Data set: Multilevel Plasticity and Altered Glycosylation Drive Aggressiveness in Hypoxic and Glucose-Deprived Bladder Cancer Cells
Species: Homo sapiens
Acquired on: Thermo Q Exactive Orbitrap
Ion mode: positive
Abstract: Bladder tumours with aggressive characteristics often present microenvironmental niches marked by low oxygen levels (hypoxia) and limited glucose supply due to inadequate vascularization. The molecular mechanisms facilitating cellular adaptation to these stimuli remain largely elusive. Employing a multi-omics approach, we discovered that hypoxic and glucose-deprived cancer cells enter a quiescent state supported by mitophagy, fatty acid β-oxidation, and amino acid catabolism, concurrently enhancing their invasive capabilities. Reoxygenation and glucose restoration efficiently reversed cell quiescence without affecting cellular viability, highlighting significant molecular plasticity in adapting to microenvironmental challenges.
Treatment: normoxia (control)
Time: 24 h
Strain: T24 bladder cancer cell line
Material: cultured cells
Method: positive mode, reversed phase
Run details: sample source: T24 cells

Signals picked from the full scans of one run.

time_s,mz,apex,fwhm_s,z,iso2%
589,496.4874,1.7e5,185,1,-
589,515.3512,1.2e5,5,-,-
589,570.4569,1.1e5,43,-,-
589,352.3057,7.2e4,7,-,-
589,551.5380,4.8e4,19,-,-
590,468.4563,2.2e5,194,-,-
590,520.4872,1.7e5,148,-,-
590,548.5188,1.2e5,148,-,-
590,511.5064,1.0e5,128,-,-
590,495.4755,8.4e4,139,-,-
591,506.4718,1.7e5,171,-,-
591,226.1800,1.7e5,20,-,-
591,512.5191,1.3e5,134,1,-
591,467.4441,8.8e4,197,-,-
591,483.4754,7.5e4,150,-,-
591,209.1536,6.3e4,96,-,-
591,285.2421,6.0e4,14,-,-
591,650.4742,5.8e4,19,-,-
591,229.1993,4.8e4,5,-,-
591,736.5737,4.7e4,18,-,-
593,675.5417,3.3e5,39,1,-
593,363.1716,2.3e5,5,-,-
593,536.5188,1.6e5,148,-,-
593,470.4721,1.5e5,189,1,-
593,679.5083,1.0e5,79,-,-
593,481.4598,8.6e4,191,-,-
593,704.5746,4.9e4,29,-,-
593,574.5344,4.6e4,39,-,-
594,508.4874,2.1e5,159,1,-
594,510.5030,2.0e5,129,-,-
594,534.5029,1.7e5,151,1,-
594,785.5858,1.3e5,111,-,-
594,546.5028,1.1e5,139,1,-
594,782.5645,1.0e5,94,-,-
594,484.4879,9.7e4,185,-,-
594,502.4403,8.5e4,207,-,-
594,458.4722,7.6e4,132,-,-
594,510.3928,6.0e4,10,-,-
594,184.0731,5.8e4,52,-,-
595,494.4718,2.1e5,190,-,-
595,705.5885,2.1e5,60,-,-
595,438.3786,2.0e5,43,1,-
595,394.3529,1.6e5,41,-,-
595,377.3259,5.7e4,18,-,-
597,200.1645,2.3e5,5,-,-
597,198.1489,1.2e5,5,-,-
597,181.1222,6.8e4,88,-,-
597,177.1023,4.6e4,33,-,-
597,118.0865,4.4e4,15,-,-
598,326.3051,1.8e5,8,-,-
598,350.3262,1.5e5,42,-,-
598,204.1383,4.8e4,23,-,-
598,795.6060,4.6e4,45,-,-
600,283.2629,7.7e4,71,-,-
601,244.1906,1.2e5,10,-,-
601,216.1746,5.1e4,24,-,-
601,502.4160,4.6e4,12,-,-
602,154.1226,4.1e4,12,-,-
604,301.2371,1.3e5,18,-,-
604,149.1173,4.4e4,11,-,-
605,415.0421,7.8e4,8,-,-
605,147.0916,5.7e4,57,-,-
605,353.1204,5.6e4,5,-,-
605,214.1260,5.0e4,83,-,-
606,170.1539,8.3e4,56,-,-
606,525.5220,6.9e4,107,-,-
606,138.0912,4.3e4,11,-,-
608,216.1594,1.4e5,7,-,-
609,136.0161,1.3e5,39,-,-
609,512.4765,7.0e4,26,-,-
609,160.0790,4.5e4,14,-,-
610,794.6026,8.9e4,115,-,-
610,562.5348,8.6e4,124,-,-
610,560.5185,8.4e4,143,-,-
610,716.5565,7.0e4,119,-,-
610,768.5869,6.9e4,120,-,-
610,561.5227,6.4e4,60,-,-
610,834.5982,5.8e4,30,-,-
610,772.5814,5.6e4,97,-,-
610,491.4443,5.5e4,89,-,-
610,477.4286,5.3e4,33,-,-
610,692.5574,4.3e4,11,-,-
612,784.5823,2.3e5,116,-,-
612,482.4720,2.1e5,193,-,-
612,492.4562,2.0e5,209,-,-
612,522.5029,2.0e5,146,-,-
612,735.5707,1.8e5,111,-,-
612,810.5978,1.8e5,113,1,-
612,524.5190,1.6e5,147,-,-
612,504.4559,1.5e5,187,-,-
612,444.4563,1.3e5,190,-,-
612,812.6128,1.1e5,410,1,-
612,84.5089,8.5e4,94,-,-
612,676.4895,8.2e4,33,-,-
612,720.5512,7.8e4,88,-,-
612,549.5226,7.2e4,103,-,-
612,783.5685,7.0e4,52,-,-
612,836.6122,4.2e4,8,-,-
613,701.5571,1.7e5,43,1,-
613,537.5222,7.6e4,127,-,-
613,352.3206,7.2e4,7,-,-
613,255.2317,5.5e4,7,-,-
613,496.5085,5.5e4,5,-,-
613,174.1199,3.8e4,16,-,-
616,271.1877,2.0e5,51,-,-
616,245.1358,1.1e5,70,-,-
616,580.5105,4.5e4,9,-,-
619,538.5354,7.8e4,133,-,-
620,172.1525,6.2e4,111,-,-
620,396.3619,4.4e4,12,-,-
621,541.4834,5.9e4,60,-,-
623,136.0157,1.8e5,24,-,-
623,469.4598,8.6e4,198,-,-
623,156.1383,7.2e4,394,-,-
624,466.4405,2.6e5,213,-,-
624,442.4405,1.7e5,276,-,-
624,311.2576,1.3e5,14,-,-
624,333.2995,9.3e4,54,-,-
624,550.5351,9.1e4,150,-,-
624,148.1120,6.8e4,71,-,-
624,147.9837,5.0e4,8,-,-
624,605.4732,4.7e4,10,-,-
624,174.1356,3.9e4,12,-,-
624,228.2319,3.7e4,11,-,-
625,430.4406,1.2e5,372,-,-
625,354.3363,6.6e4,5,-,-
625,445.4595,4.5e4,14,-,-
625,120.1022,4.2e4,9,-,-
627,178.1589,4.6e4,8,-,-
627,580.4613,4.4e4,14,-,-
627,121.9663,4.1e4,12,-,-
628,170.1732,7.3e4,88,-,-
628,451.4127,6.3e4,53,-,-
628,505.4586,6.1e4,56,-,-
628,514.4663,5.3e4,20,-,-
628,604.5106,4.9e4,11,-,-
628,174.0887,4.7e4,18,-,-
629,136.0369,1.4e5,11,-,-
629,565.4830,8.0e4,39,-,-
629,306.2425,5.9e4,81,-,-
629,547.5083,5.9e4,19,-,-
629,548.4510,5.7e4,43,-,-
629,105.0703,4.6e4,7,-,-
631,136.0160,3.2e5,16,-,-
631,664.3951,1.1e5,5,-,-
631,188.1433,6.7e4,336,-,-
631,508.5091,5.8e4,32,-,-
631,536.4524,5.2e4,8,-,-
631,560.4505,4.4e4,18,-,-
632,332.2791,3.3e5,9,-,-
632,456.4562,2.0e5,193,1,-
632,259.1902,1.4e5,9,-,-
632,781.5544,7.0e4,135,-,-
632,543.4995,6.1e4,32,-,-
632,518.5018,5.7e4,9,-,-
632,130.0434,5.7e4,19,-,-
632,586.4644,5.7e4,13,-,-
632,587.4835,4.8e4,9,-,-
633,94.0656,3.2e5,776,-,-
633,403.3049,2.0e5,5,-,-
633,425.2869,1.8e5,7,-,-
635,620.3660,8.2e4,7,-,-
635,216.1746,4.8e4,15,-,-
635,206.0997,4.5e4,20,-,-
636,136.0050,2.3e5,22,-,-
636,450.4091,1.4e5,255,-,-
636,460.3935,1.0e5,148,-,-
636,439.4126,5.4e4,22,-,-
637,479.4274,3.1e5,197,-,-
637,336.3256,2.0e5,7,-,-
637,464.4248,1.8e5,247,-,-
637,489.4115,1.4e5,179,-,-
637,496.4224,7.7e4,9,-,-
637,472.3937,7.5e4,282,-,-
637,270.3152,7.2e4,42,-,-
637,465.4106,5.3e4,9,-,-
639,284.2944,1.7e5,7,-,-
640,168.1244,8.0e4,482,-,-
640,452.3948,7.7e4,5,-,-
640,1047.8916,6.0e4,48,-,-
642,416.4247,1.2e5,349,-,-
642,441.4282,6.5e4,151,-,-
642,1021.8758,5.5e4,13,-,-
643,454.4404,2.4e5,263,1,-
643,478.4405,2.3e5,203,1,-
643,452.4247,2.1e5,264,-,-
643,501.4119,2.0e5,200,-,-
643,492.4315,1.8e5,232,-,-
643,422.3778,1.6e5,314,-,-
643,420.3621,1.5e5,282,-,-
643,436.3935,1.5e5,181,-,-
643,434.3779,1.4e5,301,-,-
643,428.4248,1.4e5,231,-,-
643,432.3628,1.3e5,256,-,-
643,477.4110,8.8e4,124,-,-
643,1035.8922,7.9e4,43,-,-
643,174.1681,7.4e4,88,-,-
643,486.4093,7.0e4,34,-,-
643,442.3467,6.9e4,31,-,-
643,402.4090,6.7e4,50,-,-
